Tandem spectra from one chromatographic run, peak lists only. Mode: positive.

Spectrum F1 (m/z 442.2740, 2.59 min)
147.045 <34>
205.137 <75>
206.120 <306>
223.153 <50>
276.210 <69>
277.192 <78>
278.188 <29>
399.146 <34>
440.250 <82>
442.273 <999>

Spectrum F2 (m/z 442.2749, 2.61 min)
86.100 <73>
135.118 <61>
206.119 <434>
276.208 <66>
294.224 <187>
308.070 <92>
347.238 <73>
400.146 <87>
428.913 <68>
442.272 <999>

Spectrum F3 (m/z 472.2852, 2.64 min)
137.068 <107>
140.068 <107>
188.966 <101>
206.119 <326>
236.135 <290>
326.107 <95>
405.034 <95>
428.022 <142>
456.241 <142>
472.289 <999>

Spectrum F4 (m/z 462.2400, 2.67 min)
140.075 <39>
184.160 <42>
194.101 <40>
244.135 <41>
247.051 <48>
285.065 <41>
343.931 <37>
391.852 <41>
411.822 <36>
462.242 <999>

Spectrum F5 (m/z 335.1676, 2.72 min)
128.074 <440>
176.103 <291>
183.039 <330>
205.102 <999>
207.073 <244>
214.091 <283>
254.108 <322>
330.962 <252>
331.216 <275>
333.177 <260>

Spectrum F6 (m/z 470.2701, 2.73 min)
145.028 <62>
147.046 <155>
177.057 <264>
206.118 <65>
236.131 <180>
237.136 <53>
294.217 <110>
324.231 <145>
325.234 <44>
470.272 <999>

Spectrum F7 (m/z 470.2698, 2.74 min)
117.034 <49>
147.046 <94>
177.056 <263>
206.121 <211>
236.132 <96>
276.213 <47>
277.195 <58>
294.222 <228>
324.230 <95>
470.271 <999>

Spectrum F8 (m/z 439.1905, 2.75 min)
147.044 <192>
154.934 <101>
201.058 <358>
215.135 <118>
224.094 <109>
256.061 <96>
291.068 <148>
297.119 <111>
422.171 <232>
439.193 <999>

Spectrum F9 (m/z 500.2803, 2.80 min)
135.076 <68>
177.061 <325>
183.081 <69>
236.130 <188>
324.232 <228>
325.235 <179>
353.166 <102>
395.975 <100>
430.179 <108>
500.283 <999>

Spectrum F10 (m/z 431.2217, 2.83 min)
123.044 <147>
153.094 <69>
236.133 <289>
237.134 <69>
250.148 <290>
253.160 <245>
267.178 <203>
291.172 <69>
375.462 <69>
431.224 <999>

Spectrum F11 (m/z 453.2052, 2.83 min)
195.121 <78>
259.008 <74>
322.992 <74>
331.250 <71>
362.985 <74>
366.062 <109>
419.939 <76>
433.132 <74>
450.716 <87>
453.206 <999>

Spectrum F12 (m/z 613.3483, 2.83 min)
120.047 <108>
263.071 <81>
358.020 <92>
407.171 <89>
430.028 <81>
448.036 <83>
569.020 <89>
603.228 <92>
610.368 <81>
613.346 <999>

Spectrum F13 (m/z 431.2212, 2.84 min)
123.044 <113>
137.064 <236>
193.119 <102>
236.130 <156>
250.147 <187>
253.155 <374>
263.113 <95>
267.180 <300>
291.118 <97>
431.223 <999>

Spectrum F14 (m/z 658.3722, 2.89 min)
156.084 <135>
161.061 <108>
173.918 <116>
343.973 <124>
361.210 <112>
449.063 <151>
482.197 <132>
616.178 <124>
649.793 <124>
658.375 <999>

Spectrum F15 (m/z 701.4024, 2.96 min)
218.049 <44>
499.527 <47>
546.191 <45>
556.339 <53>
615.706 <51>
624.908 <49>
643.489 <52>
644.019 <123>
698.848 <49>
701.408 <999>

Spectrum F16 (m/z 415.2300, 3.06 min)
80.017 <39>
107.048 <59>
137.061 <247>
220.136 <337>
237.164 <357>
250.145 <330>
251.151 <56>
267.173 <220>
270.092 <40>
415.229 <999>

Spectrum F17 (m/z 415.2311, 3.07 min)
137.062 <222>
159.094 <138>
220.136 <404>
228.067 <89>
237.165 <333>
250.151 <220>
267.179 <278>
305.802 <100>
376.030 <109>
415.232 <999>

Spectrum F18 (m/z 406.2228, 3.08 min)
103.062 <89>
209.054 <81>
290.924 <96>
306.157 <86>
339.226 <89>
361.261 <83>
395.230 <124>
404.252 <144>
404.719 <116>
406.222 <999>

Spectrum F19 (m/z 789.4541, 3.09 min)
303.102 <101>
424.685 <120>
439.115 <129>
445.976 <98>
555.863 <98>
566.044 <111>
603.486 <108>
624.296 <129>
671.997 <101>
789.459 <999>

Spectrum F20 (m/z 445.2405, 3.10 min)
137.062 <253>
138.064 <30>
151.079 <17>
179.073 <57>
249.160 <15>
250.148 <346>
251.153 <58>
267.175 <329>
268.177 <47>
445.240 <999>

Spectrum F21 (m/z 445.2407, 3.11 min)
137.062 <239>
138.065 <27>
179.074 <38>
249.164 <14>
250.148 <361>
251.151 <61>
267.175 <387>
268.178 <49>
427.226 <9>
445.241 <999>

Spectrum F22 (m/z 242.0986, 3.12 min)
119.056 <59>
137.061 <458>
138.072 <60>
160.997 <118>
174.049 <91>
179.006 <250>
179.116 <65>
211.036 <65>
229.090 <103>
242.097 <999>

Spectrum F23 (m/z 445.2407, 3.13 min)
137.062 <308>
138.065 <45>
179.073 <54>
249.163 <9>
250.149 <332>
251.150 <39>
267.175 <375>
268.180 <72>
269.183 <17>
445.241 <999>

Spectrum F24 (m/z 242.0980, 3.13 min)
136.935 <97>
137.062 <564>
138.066 <151>
172.080 <97>
174.049 <142>
179.002 <115>
197.025 <181>
215.019 <181>
229.100 <142>
242.101 <999>

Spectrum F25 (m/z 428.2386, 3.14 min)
133.079 <87>
144.082 <92>
161.140 <67>
163.048 <64>
188.107 <81>
304.304 <78>
344.263 <86>
357.284 <60>
425.729 <118>
428.238 <999>

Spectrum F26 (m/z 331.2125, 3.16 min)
149.062 <137>
149.102 <80>
243.133 <52>
247.072 <53>
255.971 <53>
310.055 <53>
314.154 <62>
324.156 <53>
329.201 <58>
331.214 <999>

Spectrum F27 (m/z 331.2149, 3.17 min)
118.055 <114>
149.063 <175>
178.017 <108>
241.010 <93>
244.029 <96>
246.132 <90>
326.964 <93>
329.158 <114>
329.192 <207>
331.215 <999>

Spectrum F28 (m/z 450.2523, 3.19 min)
89.061 <94>
102.975 <74>
133.095 <90>
160.137 <78>
297.141 <74>
311.920 <74>
439.267 <152>
447.226 <125>
448.250 <139>
450.249 <999>

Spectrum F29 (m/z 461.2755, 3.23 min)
89.061 <999>
131.074 <177>
133.091 <220>
166.092 <642>
177.115 <540>
188.108 <289>
221.142 <220>
232.134 <155>
265.176 <254>
459.167 <164>

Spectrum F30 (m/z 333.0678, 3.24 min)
241.097 <65>
242.107 <38>
283.115 <58>
301.036 <46>
301.120 <139>
317.030 <64>
318.043 <315>
319.047 <100>
331.218 <38>
333.066 <999>

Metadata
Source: Homo sapiens
Mass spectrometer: impact
Study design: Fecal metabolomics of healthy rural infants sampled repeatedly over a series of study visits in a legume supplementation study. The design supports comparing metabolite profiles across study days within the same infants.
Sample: clinical group: healthy; method: C18 reverse phase, ESI positive, Maxis Impact HD; time: day 6; material: feces; extract: ethanol-water (9:1)
Study: Malawi Legume Study
